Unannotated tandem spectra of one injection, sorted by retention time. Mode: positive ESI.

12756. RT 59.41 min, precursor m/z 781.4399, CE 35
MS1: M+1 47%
[356.726 86]|[400.311 45]|[414.702 52]|[456.108 35]|[501.250 38]|[502.420 33]|[503.907 32]|[512.505 33]|[533.425 98]|[586.514 30]|[608.381 30]|[616.152 29]|[668.300 57]|[726.363 58]|[739.921 64]|[757.723 60]|[763.518 100]|[764.416 38]

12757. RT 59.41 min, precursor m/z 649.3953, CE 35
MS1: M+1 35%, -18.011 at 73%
[442.201 10]|[457.230 13]|[487.428 10]|[493.181 13]|[517.716 12]|[588.314 24]|[599.136 27]|[605.028 31]|[605.809 13]|[613.370 14]|[616.673 27]|[617.399 24]|[618.291 20]|[619.234 15]|[624.475 11]|[627.883 19]|[631.378 100]|[636.981 29]

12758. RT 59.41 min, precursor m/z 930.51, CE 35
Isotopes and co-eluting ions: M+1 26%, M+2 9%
[605.344 36]|[670.596 47]|[685.408 42]|[717.146 34]|[754.580 33]|[764.371 37]|[765.623 59]|[776.484 33]|[782.056 43]|[798.415 47]|[799.303 71]|[804.712 100]|[864.386 63]|[873.083 35]|[897.877 100]|[904.317 44]|[908.382 48]|[912.578 38]

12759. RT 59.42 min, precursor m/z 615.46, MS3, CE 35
[219.022 9]|[229.346 21]|[231.083 4]|[255.257 4]|[256.898 11]|[292.880 7]|[305.363 13]|[311.343 6]|[351.461 8]|[362.743 16]|[365.394 29]|[403.677 16]|[421.306 25]|[423.409 6]|[439.458 17]|[569.385 10]|[579.453 59]|[597.533 100]

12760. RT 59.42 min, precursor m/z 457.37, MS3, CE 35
[195.048 33]|[329.594 55]|[381.309 28]|[427.435 32]|[439.463 100]

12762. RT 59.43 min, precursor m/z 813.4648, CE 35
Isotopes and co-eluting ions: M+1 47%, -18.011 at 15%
[421.289 20]|[440.108 24]|[457.342 55]|[568.200 33]|[587.633 21]|[603.205 23]|[615.481 19]|[629.316 22]|[669.838 19]|[681.262 28]|[682.266 100]|[695.694 91]|[696.629 93]|[699.304 78]|[764.624 46]|[795.679 85]|[797.695 24]|[805.799 30]

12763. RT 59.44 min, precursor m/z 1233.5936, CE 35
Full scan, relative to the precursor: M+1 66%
[613.617 41]|[819.656 24]|[916.348 29]|[937.625 41]|[954.477 20]|[958.130 70]|[1074.774 39]|[1083.538 31]|[1111.924 59]|[1115.818 43]|[1119.575 46]|[1124.718 21]|[1136.984 42]|[1183.477 50]|[1211.788 50]|[1213.741 88]|[1214.802 57]|[1216.170 100]

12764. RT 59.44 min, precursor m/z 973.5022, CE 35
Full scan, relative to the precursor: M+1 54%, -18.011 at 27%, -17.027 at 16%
[471.426 30]|[519.072 55]|[536.455 27]|[611.463 30]|[728.386 61]|[744.096 32]|[813.581 47]|[821.734 41]|[841.438 94]|[842.567 42]|[845.476 28]|[852.574 32]|[860.594 100]|[871.256 28]|[929.008 42]|[937.919 51]|[954.365 34]|[955.457 39]

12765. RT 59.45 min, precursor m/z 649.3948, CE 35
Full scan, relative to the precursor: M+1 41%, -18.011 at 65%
[404.335 12]|[492.327 11]|[508.408 10]|[518.703 20]|[524.039 12]|[560.352 15]|[575.078 11]|[583.536 11]|[599.281 20]|[600.113 24]|[604.266 17]|[605.398 12]|[617.272 41]|[620.711 12]|[630.109 13]|[631.449 100]|[638.920 12]|[639.870 14]

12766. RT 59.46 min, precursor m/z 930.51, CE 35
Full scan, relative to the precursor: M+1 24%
[487.948 38]|[620.424 36]|[668.233 41]|[794.126 44]|[798.648 57]|[799.515 100]|[812.786 47]|[816.245 37]|[819.423 39]|[827.919 57]|[847.208 39]|[868.558 41]|[886.011 55]|[898.876 71]|[906.261 92]|[908.263 38]|[911.885 74]|[912.639 70]

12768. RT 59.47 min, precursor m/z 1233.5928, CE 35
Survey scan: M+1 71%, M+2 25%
[444.295 42]|[528.213 32]|[674.371 34]|[819.355 34]|[954.433 36]|[996.684 37]|[1002.482 50]|[1004.031 52]|[1016.548 83]|[1047.646 35]|[1065.354 32]|[1068.856 32]|[1073.829 42]|[1133.098 100]|[1166.110 42]|[1215.331 28]|[1219.558 59]|[1220.963 77]

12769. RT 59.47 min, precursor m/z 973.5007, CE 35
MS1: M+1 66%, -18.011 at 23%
[436.341 43]|[455.323 71]|[537.106 38]|[710.671 63]|[729.630 100]|[741.472 51]|[756.557 63]|[764.800 41]|[800.865 38]|[808.532 54]|[840.959 53]|[841.812 70]|[842.609 69]|[857.548 49]|[860.337 41]|[874.638 75]|[882.912 66]|[908.351 56]

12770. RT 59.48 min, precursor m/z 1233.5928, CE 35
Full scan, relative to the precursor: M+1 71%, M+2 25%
[576.542 39]|[705.458 27]|[858.172 29]|[892.077 30]|[896.343 44]|[925.323 28]|[938.294 26]|[974.458 31]|[1030.010 26]|[1031.857 31]|[1114.233 42]|[1146.061 26]|[1151.981 72]|[1169.318 30]|[1172.383 38]|[1194.440 36]|[1202.041 100]|[1216.711 38]

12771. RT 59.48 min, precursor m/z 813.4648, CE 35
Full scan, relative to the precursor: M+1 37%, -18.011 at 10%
[421.402 28]|[439.471 73]|[440.432 82]|[457.298 62]|[458.304 75]|[598.140 39]|[615.290 81]|[616.450 100]|[633.800 19]|[634.613 16]|[696.727 27]|[700.474 18]|[722.430 24]|[735.995 16]|[748.852 33]|[782.099 16]|[799.250 17]|[801.072 21]

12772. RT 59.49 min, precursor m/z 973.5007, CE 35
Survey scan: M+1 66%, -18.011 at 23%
[515.919 13]|[583.728 15]|[678.576 18]|[712.496 16]|[730.450 36]|[751.831 13]|[770.749 14]|[825.554 36]|[843.323 100]|[859.924 16]|[881.863 15]|[910.971 16]|[930.724 16]|[936.182 24]|[939.262 16]|[949.425 16]|[956.213 39]|[962.706 25]

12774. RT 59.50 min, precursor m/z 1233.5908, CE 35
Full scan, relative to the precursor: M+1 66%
[401.443 54]|[821.282 72]|[880.404 43]|[881.459 37]|[924.190 40]|[938.756 56]|[1054.494 61]|[1102.064 46]|[1102.715 35]|[1104.786 100]|[1105.513 94]|[1108.881 71]|[1113.036 34]|[1125.985 71]|[1214.907 68]|[1215.922 92]|[1216.874 94]|[1219.717 60]

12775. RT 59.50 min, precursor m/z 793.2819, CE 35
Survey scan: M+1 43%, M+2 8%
[447.025 9]|[529.512 9]|[562.509 14]|[628.183 100]|[633.386 10]|[661.196 25]|[662.390 11]|[679.444 16]|[680.591 10]|[705.479 13]|[709.432 7]|[716.115 15]|[754.715 8]|[765.759 15]|[773.766 9]|[774.591 17]|[775.411 14]|[783.672 12]

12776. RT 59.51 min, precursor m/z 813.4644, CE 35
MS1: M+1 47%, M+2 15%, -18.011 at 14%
[544.247 23]|[545.342 26]|[549.083 27]|[627.673 23]|[650.213 22]|[656.633 44]|[658.528 34]|[668.417 38]|[682.401 27]|[696.255 69]|[696.855 26]|[697.683 27]|[701.401 56]|[704.550 27]|[764.993 28]|[792.557 100]|[796.004 60]|[796.945 33]

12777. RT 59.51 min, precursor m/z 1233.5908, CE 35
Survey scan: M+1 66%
[446.511 40]|[630.038 40]|[750.887 42]|[829.646 46]|[926.112 40]|[962.724 57]|[993.510 39]|[1019.267 53]|[1062.326 51]|[1068.169 98]|[1119.048 38]|[1120.090 88]|[1134.963 49]|[1156.530 42]|[1178.704 60]|[1189.929 55]|[1193.522 100]|[1216.654 90]

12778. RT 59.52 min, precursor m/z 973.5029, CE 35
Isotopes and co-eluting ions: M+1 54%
[455.286 50]|[695.626 24]|[712.388 70]|[729.519 20]|[730.362 29]|[737.307 26]|[770.483 16]|[773.528 17]|[825.358 17]|[842.321 60]|[843.341 100]|[845.399 43]|[846.529 22]|[934.941 17]|[945.396 16]|[951.423 17]|[955.843 36]|[958.261 17]

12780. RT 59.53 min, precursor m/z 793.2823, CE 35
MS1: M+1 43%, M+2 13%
[312.224 3]|[322.073 3]|[358.168 3]|[487.023 5]|[523.227 5]|[600.204 11]|[628.085 100]|[643.261 3]|[661.328 4]|[679.599 3]|[680.512 2]|[719.086 4]|[748.155 2]|[752.430 5]|[755.583 2]|[774.635 4]

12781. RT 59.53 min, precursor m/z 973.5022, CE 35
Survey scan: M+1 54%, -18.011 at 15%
[455.406 30]|[705.207 27]|[712.596 100]|[730.496 29]|[770.297 20]|[826.492 20]|[842.349 43]|[843.385 99]|[845.660 30]|[851.994 21]|[855.835 22]|[861.047 23]|[861.777 38]|[882.938 24]|[900.930 20]|[944.937 22]|[955.940 30]|[956.693 27]

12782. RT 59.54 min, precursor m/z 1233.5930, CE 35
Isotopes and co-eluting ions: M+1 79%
[867.441 56]|[898.323 99]|[932.510 67]|[954.367 52]|[989.576 100]|[1019.423 70]|[1049.322 52]|[1054.323 71]|[1056.041 61]|[1076.059 100]|[1115.744 70]|[1124.831 82]|[1143.222 73]|[1159.433 50]|[1202.854 49]|[1203.961 80]|[1209.215 67]|[1216.029 72]

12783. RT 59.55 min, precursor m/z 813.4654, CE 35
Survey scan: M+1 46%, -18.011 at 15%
[457.553 25]|[473.185 32]|[479.406 33]|[545.903 46]|[597.546 25]|[616.312 56]|[622.429 62]|[668.690 20]|[682.915 72]|[696.721 28]|[699.868 18]|[701.577 34]|[715.216 18]|[742.467 24]|[754.579 72]|[765.565 23]|[788.625 36]|[796.542 100]

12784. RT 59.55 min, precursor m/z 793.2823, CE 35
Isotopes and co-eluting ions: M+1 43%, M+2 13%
[487.189 10]|[488.115 22]|[549.367 11]|[561.450 11]|[566.505 22]|[587.420 15]|[600.211 12]|[628.106 100]|[629.271 63]|[662.328 19]|[680.686 21]|[694.730 20]|[737.168 13]|[765.268 22]|[771.621 25]|[773.956 22]|[775.393 32]|[776.575 34]

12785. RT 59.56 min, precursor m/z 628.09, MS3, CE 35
[237.108 5]|[312.216 7]|[330.153 3]|[515.169 9]|[550.786 3]|[582.074 14]|[600.121 100]|[610.085 10]

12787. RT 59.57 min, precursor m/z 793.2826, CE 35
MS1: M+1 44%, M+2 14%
[358.247 5]|[487.188 3]|[523.110 4]|[600.054 13]|[620.617 4]|[628.025 100]|[633.414 6]|[661.335 7]|[679.426 20]|[680.673 7]|[701.944 5]|[709.498 3]|[743.332 6]|[765.936 6]|[774.472 19]|[775.720 4]|[781.505 10]|[784.631 6]

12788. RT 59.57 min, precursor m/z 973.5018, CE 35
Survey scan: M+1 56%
[527.416 38]|[537.653 42]|[566.347 61]|[615.642 48]|[672.147 40]|[676.790 38]|[677.414 68]|[695.887 61]|[710.993 63]|[712.049 45]|[714.155 57]|[730.481 57]|[802.722 37]|[844.509 83]|[864.385 48]|[934.258 100]|[944.740 53]|[956.801 99]

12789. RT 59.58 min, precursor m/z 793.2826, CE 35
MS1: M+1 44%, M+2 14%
[403.445 18]|[529.374 31]|[549.687 36]|[551.825 21]|[573.298 17]|[590.316 20]|[628.285 44]|[644.453 72]|[647.415 21]|[662.323 36]|[663.091 16]|[671.954 32]|[677.602 23]|[679.315 16]|[680.588 100]|[758.534 25]|[764.617 23]|[784.568 22]

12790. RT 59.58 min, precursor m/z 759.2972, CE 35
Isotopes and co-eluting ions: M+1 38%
[358.067 10]|[437.404 9]|[452.876 15]|[457.478 9]|[489.135 10]|[492.576 6]|[517.123 5]|[565.442 9]|[592.976 9]|[593.884 8]|[600.278 14]|[610.258 7]|[628.102 100]|[628.872 11]|[663.677 5]|[718.639 9]|[741.514 29]|[742.747 8]

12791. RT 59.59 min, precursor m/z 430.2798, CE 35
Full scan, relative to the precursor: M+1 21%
[322.289 2]|[340.213 4]|[376.368 8]|[394.314 56]|[412.247 100]

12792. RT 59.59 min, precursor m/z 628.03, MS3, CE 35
[304.862 56]|[600.267 70]|[609.491 100]

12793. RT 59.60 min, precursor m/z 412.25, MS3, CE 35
[240.181 2]|[266.309 3]|[286.448 2]|[322.322 8]|[340.162 3]|[358.259 2]|[376.311 57]|[394.309 100]

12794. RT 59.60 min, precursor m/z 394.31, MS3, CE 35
[119.986 4]|[257.193 7]|[275.267 14]|[278.242 4]|[286.105 5]|[293.348 3]|[296.172 3]|[338.220 2]|[350.437 3]|[358.335 5]|[376.380 100]

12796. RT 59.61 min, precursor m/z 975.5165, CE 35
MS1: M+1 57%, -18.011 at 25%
[457.449 74]|[544.274 44]|[615.244 40]|[633.106 73]|[657.209 45]|[699.502 33]|[712.446 99]|[713.416 66]|[730.446 44]|[813.350 53]|[814.658 47]|[842.095 34]|[843.519 53]|[844.213 100]|[890.909 30]|[922.161 73]|[957.082 44]|[957.713 34]

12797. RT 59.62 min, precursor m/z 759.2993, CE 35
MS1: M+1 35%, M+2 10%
[290.296 59]|[366.443 69]|[463.494 39]|[555.660 47]|[557.464 29]|[566.231 36]|[582.346 44]|[593.734 46]|[594.617 54]|[646.559 31]|[677.358 38]|[687.339 34]|[700.676 63]|[715.317 40]|[730.491 25]|[740.365 100]|[741.562 70]|[750.398 32]

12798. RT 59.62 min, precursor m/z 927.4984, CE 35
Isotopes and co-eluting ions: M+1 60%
[353.761 25]|[625.459 37]|[637.672 38]|[665.567 48]|[683.571 53]|[699.364 100]|[778.408 23]|[781.431 28]|[784.802 40]|[796.545 66]|[801.054 46]|[812.340 32]|[852.266 34]|[853.954 66]|[897.013 26]|[909.217 67]|[909.903 25]|[910.737 66]

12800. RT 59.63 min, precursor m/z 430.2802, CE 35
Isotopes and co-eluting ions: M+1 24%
[322.160 3]|[340.318 5]|[376.263 6]|[394.247 51]|[412.359 100]

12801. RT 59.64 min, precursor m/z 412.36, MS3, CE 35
[239.975 2]|[322.363 10]|[340.378 4]|[376.350 56]|[394.370 100]

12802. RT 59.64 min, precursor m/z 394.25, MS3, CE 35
[250.230 3]|[256.226 7]|[257.384 5]|[275.217 12]|[284.258 3]|[293.194 4]|[296.252 3]|[300.302 5]|[340.385 5]|[376.359 100]

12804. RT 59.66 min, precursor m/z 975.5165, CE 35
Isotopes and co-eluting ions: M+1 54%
[439.468 50]|[581.479 27]|[615.302 37]|[631.702 29]|[634.317 24]|[694.829 31]|[712.360 78]|[730.258 62]|[812.718 42]|[843.496 100]|[844.446 31]|[859.348 45]|[860.494 23]|[881.890 28]|[885.699 28]|[929.779 56]|[951.078 31]|[957.430 25]

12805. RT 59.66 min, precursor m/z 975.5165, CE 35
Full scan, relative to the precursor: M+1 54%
[703.544 26]|[716.770 35]|[811.320 34]|[837.818 35]|[843.621 27]|[844.399 30]|[845.509 96]|[861.299 33]|[874.807 25]|[887.436 27]|[901.393 25]|[920.507 45]|[930.525 45]|[935.121 28]|[949.736 50]|[950.810 48]|[957.908 100]|[958.568 47]

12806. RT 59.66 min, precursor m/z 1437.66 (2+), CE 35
[1301.212 2]|[1362.844 2]|[1649.236 3]|[1808.708 5]|[1908.292 2]|[1918.096 4]|[1929.987 6]|[1931.776 100]|[1935.248 2]|[1943.259 20]|[1951.411 6]|[1952.606 5]|[1953.991 21]|[1961.650 21]|[1977.651 2]|[1990.441 3]|[1994.921 6]|[1995.742 5]

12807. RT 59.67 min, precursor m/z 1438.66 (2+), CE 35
[1751.420 8]|[1881.021 36]|[1914.305 20]|[1918.698 100]|[1920.742 7]|[1923.595 9]|[1925.277 20]|[1925.992 13]|[1940.444 11]|[1951.338 9]|[1964.216 55]|[1967.680 22]|[1973.182 96]|[1976.150 8]|[1979.050 42]|[1994.307 26]|[1995.187 47]|[1998.521 12]

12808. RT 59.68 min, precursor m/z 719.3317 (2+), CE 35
[329.172 19]|[347.206 42]|[373.260 31]|[460.213 100]|[506.471 24]|[573.140 55]|[587.378 70]|[588.301 85]|[669.523 24]|[675.612 22]|[680.664 20]|[684.985 19]|[685.649 36]|[701.378 57]|[706.813 23]|[820.566 31]|[829.223 19]|[1153.653 22]

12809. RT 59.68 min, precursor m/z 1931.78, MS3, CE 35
[1626.077 5]|[1669.478 6]|[1685.543 4]|[1816.811 3]|[1827.266 11]|[1851.532 3]|[1852.697 7]|[1854.138 7]|[1861.529 40]|[1864.160 2]|[1867.682 11]|[1871.090 21]|[1880.446 6]|[1887.686 3]|[1900.842 71]|[1919.562 8]|[1923.881 100]|[1927.809 12]

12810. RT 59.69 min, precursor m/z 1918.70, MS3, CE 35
[1304.210 11]|[1768.399 8]|[1804.885 8]|[1825.959 62]|[1829.098 23]|[1832.067 8]|[1837.045 67]|[1844.450 100]|[1845.774 32]|[1851.334 76]|[1862.979 7]|[1875.529 8]|[1877.965 8]|[1895.684 60]|[1900.158 10]|[1901.332 22]|[1905.247 39]|[1914.248 13]

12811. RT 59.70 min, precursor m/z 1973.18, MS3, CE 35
[1899.834 3]|[1901.526 2]|[1906.285 2]|[1932.839 13]|[1934.169 9]|[1937.823 5]|[1941.399 25]|[1953.397 5]|[1955.878 4]|[1959.469 2]|[1961.592 8]|[1968.510 3]|[1970.586 100]

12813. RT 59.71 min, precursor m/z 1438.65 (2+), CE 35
[1837.692 23]|[1883.656 20]|[1894.425 15]|[1896.847 7]|[1916.257 11]|[1924.117 9]|[1940.785 49]|[1950.231 15]|[1953.820 13]|[1961.262 13]|[1963.337 12]|[1971.117 8]|[1973.301 19]|[1981.913 100]|[1983.860 28]|[1994.799 9]|[1998.021 9]|[1999.789 10]

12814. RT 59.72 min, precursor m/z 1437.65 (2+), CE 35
[1875.627 9]|[1878.261 4]|[1920.330 6]|[1926.304 8]|[1935.906 6]|[1949.657 33]|[1951.871 22]|[1954.575 65]|[1963.449 8]|[1969.276 24]|[1973.686 7]|[1978.815 8]|[1980.502 6]|[1981.910 6]|[1984.482 8]|[1988.175 34]|[1990.184 100]|[1994.477 5]

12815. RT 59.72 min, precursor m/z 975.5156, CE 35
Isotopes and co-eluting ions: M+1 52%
[356.224 34]|[458.518 29]|[479.874 32]|[561.394 40]|[583.426 25]|[602.112 25]|[613.529 30]|[697.379 20]|[713.458 26]|[731.625 21]|[798.112 26]|[799.463 99]|[828.087 37]|[845.475 100]|[876.540 29]|[920.316 46]|[943.580 73]|[958.748 100]

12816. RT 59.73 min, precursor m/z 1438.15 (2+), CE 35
[1802.101 11]|[1829.170 8]|[1851.575 9]|[1912.857 18]|[1916.238 22]|[1926.851 6]|[1930.096 5]|[1934.346 18]|[1935.261 7]|[1940.888 17]|[1965.823 16]|[1966.577 9]|[1968.666 11]|[1969.424 24]|[1971.752 100]|[1975.090 7]|[1983.694 19]|[1997.097 41]

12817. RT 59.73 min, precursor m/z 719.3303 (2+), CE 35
[335.410 38]|[385.215 77]|[451.586 45]|[460.154 37]|[500.432 44]|[526.717 45]|[541.475 90]|[554.770 38]|[572.494 57]|[573.704 54]|[672.608 34]|[677.227 70]|[700.504 42]|[701.622 62]|[702.575 49]|[902.721 100]|[977.885 49]|[1233.591 50]

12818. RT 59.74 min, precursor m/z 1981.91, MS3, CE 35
[1823.591 2]|[1831.007 14]|[1840.216 13]|[1881.179 7]|[1888.760 7]|[1899.902 3]|[1901.851 5]|[1920.820 100]|[1925.137 5]|[1926.963 8]|[1931.926 18]|[1942.928 11]|[1958.010 5]|[1960.729 4]|[1961.615 100]|[1967.717 5]|[1976.247 8]|[1978.576 87]

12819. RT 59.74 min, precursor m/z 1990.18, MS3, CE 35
[1714.076 3]|[1855.257 4]|[1867.102 6]|[1892.478 3]|[1901.391 3]|[1906.635 9]|[1918.775 7]|[1925.994 3]|[1931.628 4]|[1939.128 7]|[1939.917 5]|[1944.598 7]|[1961.068 4]|[1971.035 4]|[1977.436 6]|[1981.947 4]|[1987.922 3]|[1988.671 100]

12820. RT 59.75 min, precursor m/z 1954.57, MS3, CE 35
[1767.187 3]|[1773.039 3]|[1817.582 3]|[1849.557 2]|[1895.398 33]|[1913.487 7]|[1917.785 35]|[1918.841 9]|[1923.661 100]|[1938.174 3]|[1940.596 5]|[1950.015 12]

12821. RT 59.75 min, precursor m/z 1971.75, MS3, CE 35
[1816.189 6]|[1835.019 10]|[1843.674 15]|[1891.207 11]|[1893.420 9]|[1908.352 24]|[1910.221 9]|[1922.945 6]|[1925.509 5]|[1936.299 5]|[1938.620 51]|[1942.841 100]|[1946.156 12]|[1950.396 8]|[1954.191 5]|[1957.584 14]|[1962.151 8]|[1964.617 11]

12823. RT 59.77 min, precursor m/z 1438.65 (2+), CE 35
[1739.658 37]|[1862.234 71]|[1868.584 19]|[1871.462 48]|[1885.420 35]|[1895.101 17]|[1910.395 37]|[1925.669 19]|[1949.814 29]|[1950.539 17]|[1952.553 57]|[1960.174 70]|[1979.915 17]|[1981.208 27]|[1982.251 100]|[1992.767 24]|[1994.861 27]|[1996.437 17]

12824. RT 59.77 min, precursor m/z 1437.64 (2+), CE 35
[1745.276 11]|[1871.554 5]|[1884.508 4]|[1885.180 7]|[1930.404 33]|[1933.281 3]|[1941.817 4]|[1942.739 34]|[1946.087 2]|[1964.216 8]|[1967.694 4]|[1969.534 2]|[1971.507 6]|[1975.054 100]|[1983.808 2]|[1986.850 6]|[1990.251 8]|[1998.463 4]

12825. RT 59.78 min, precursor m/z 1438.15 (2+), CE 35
[1913.790 3]|[1933.080 4]|[1942.679 2]|[1956.627 7]|[1969.780 12]|[1971.982 3]|[1975.707 12]|[1976.733 7]|[1980.532 2]|[1986.297 12]|[1987.779 23]|[1993.162 5]|[1994.393 3]|[1996.051 5]|[1999.837 100]

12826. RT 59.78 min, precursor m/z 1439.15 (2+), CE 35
[1743.371 8]|[1901.228 11]|[1911.156 37]|[1915.698 19]|[1921.557 8]|[1926.743 22]|[1930.012 38]|[1935.183 27]|[1940.053 8]|[1949.638 10]|[1970.663 9]|[1973.954 25]|[1975.583 100]|[1980.432 14]|[1982.197 53]|[1982.823 12]|[1988.465 8]|[1995.140 19]

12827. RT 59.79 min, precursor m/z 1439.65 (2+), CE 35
[1832.945 16]|[1869.588 33]|[1923.843 12]|[1930.433 8]|[1931.324 20]|[1935.370 78]|[1944.363 10]|[1950.343 7]|[1962.922 8]|[1967.576 27]|[1978.702 15]|[1979.715 7]|[1981.459 10]|[1986.586 43]|[1989.068 100]|[1991.491 70]|[1992.506 41]|[1993.544 41]

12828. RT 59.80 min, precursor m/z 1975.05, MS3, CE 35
[1751.663 14]|[1860.160 100]|[1861.414 26]|[1888.342 34]|[1890.683 58]|[1894.898 13]|[1902.268 47]|[1919.280 6]|[1925.088 17]|[1928.824 26]|[1936.171 8]|[1940.620 54]|[1946.420 72]|[1952.720 48]|[1960.087 18]|[1962.359 44]|[1968.018 30]|[1969.365 8]

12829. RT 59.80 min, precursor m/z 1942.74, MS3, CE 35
[1633.223 3]|[1775.029 4]|[1780.593 3]|[1857.133 3]|[1870.633 56]|[1872.452 7]|[1874.459 6]|[1891.101 6]|[1900.262 3]|[1908.763 24]|[1915.128 6]|[1925.281 91]|[1925.919 12]|[1933.968 100]|[1935.327 11]|[1940.632 33]

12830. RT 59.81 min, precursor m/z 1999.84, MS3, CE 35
[1883.055 14]|[1897.325 15]|[1910.392 28]|[1912.537 44]|[1918.621 18]|[1921.566 17]|[1931.320 30]|[1940.530 14]|[1941.878 63]|[1946.755 14]|[1959.680 88]|[1964.484 19]|[1966.392 16]|[1969.823 77]|[1975.630 14]|[1979.234 100]|[1984.745 15]|[1998.103 43]

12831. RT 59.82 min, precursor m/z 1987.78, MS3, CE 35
[1812.763 5]|[1822.032 2]|[1838.728 6]|[1851.768 4]|[1865.334 5]|[1917.215 5]|[1927.432 3]|[1939.132 8]|[1940.277 6]|[1945.760 3]|[1955.222 3]|[1957.812 9]|[1960.153 100]|[1961.272 7]|[1966.657 16]|[1977.978 12]|[1980.011 18]|[1981.296 5]

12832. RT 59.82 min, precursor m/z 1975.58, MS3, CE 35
[1830.776 5]|[1894.929 16]|[1908.250 3]|[1917.845 26]|[1924.038 8]|[1931.622 3]|[1938.556 17]|[1943.825 8]|[1945.447 13]|[1952.696 19]|[1953.745 17]|[1958.359 100]|[1959.127 5]|[1960.305 36]|[1964.398 3]|[1965.575 9]

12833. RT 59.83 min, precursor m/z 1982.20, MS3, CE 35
[1827.970 23]|[1872.327 18]|[1876.764 6]|[1881.516 10]|[1887.822 17]|[1893.359 5]|[1894.261 34]|[1913.731 18]|[1920.215 4]|[1924.538 10]|[1939.733 8]|[1948.933 12]|[1960.449 35]|[1968.335 100]|[1969.724 13]|[1973.867 8]|[1977.649 11]|[1979.015 14]

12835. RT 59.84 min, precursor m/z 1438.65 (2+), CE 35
[1810.643 9]|[1819.153 16]|[1869.102 5]|[1881.228 14]|[1909.102 5]|[1917.003 34]|[1930.585 20]|[1954.041 65]|[1963.651 95]|[1971.683 10]|[1983.230 15]|[1987.328 20]|[1989.351 12]|[1990.418 55]|[1992.805 27]|[1993.772 57]|[1996.885 100]|[1998.328 22]

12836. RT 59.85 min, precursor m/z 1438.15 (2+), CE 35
[1845.593 36]|[1875.572 7]|[1892.484 8]|[1903.611 47]|[1908.071 22]|[1934.791 100]|[1950.800 6]|[1959.396 30]|[1963.252 48]|[1970.601 48]|[1983.146 29]|[1985.247 9]|[1986.995 100]|[1990.300 67]|[1991.198 6]|[1992.602 6]|[1997.627 40]|[1998.537 18]

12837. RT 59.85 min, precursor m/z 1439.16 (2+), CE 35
[1807.747 6]|[1828.285 14]|[1881.274 5]|[1900.646 4]|[1903.561 3]|[1919.852 24]|[1923.771 100]|[1930.102 8]|[1935.130 4]|[1937.885 2]|[1943.461 7]|[1960.689 5]|[1963.925 2]|[1969.443 3]|[1978.844 52]|[1981.236 3]|[1990.393 6]|[1994.498 42]

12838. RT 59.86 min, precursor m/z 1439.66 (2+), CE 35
[1840.724 5]|[1877.156 8]|[1880.326 2]|[1913.353 8]|[1923.846 11]|[1940.170 4]|[1954.030 5]|[1955.353 4]|[1958.466 7]|[1964.604 12]|[1977.661 4]|[1984.255 9]|[1985.211 6]|[1990.077 52]|[1990.707 100]|[1993.959 2]|[1999.523 5]

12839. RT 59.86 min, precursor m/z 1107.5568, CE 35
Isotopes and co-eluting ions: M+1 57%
[423.438 27]|[590.091 12]|[653.429 17]|[691.169 31]|[782.562 60]|[815.545 12]|[841.804 45]|[846.939 29]|[942.973 27]|[976.351 40]|[981.018 85]|[999.811 100]|[1042.258 67]|[1045.588 21]|[1063.516 19]|[1066.368 17]|[1070.540 32]|[1085.292 92]

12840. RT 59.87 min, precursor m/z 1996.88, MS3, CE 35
[1855.840 89]|[1860.492 26]|[1875.741 16]|[1880.061 10]|[1918.500 67]|[1926.220 10]|[1936.310 24]|[1945.680 10]|[1948.219 15]|[1950.945 52]|[1953.629 12]|[1955.858 32]|[1956.725 41]|[1971.309 9]|[1974.463 17]|[1982.356 11]|[1990.499 100]|[1993.581 18]

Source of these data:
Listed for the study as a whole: food metagenome, blank sample
Instrument: LTQ-FT (Thermo Fisher Scientific)
This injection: food: Natto; organism: food metagenome
Data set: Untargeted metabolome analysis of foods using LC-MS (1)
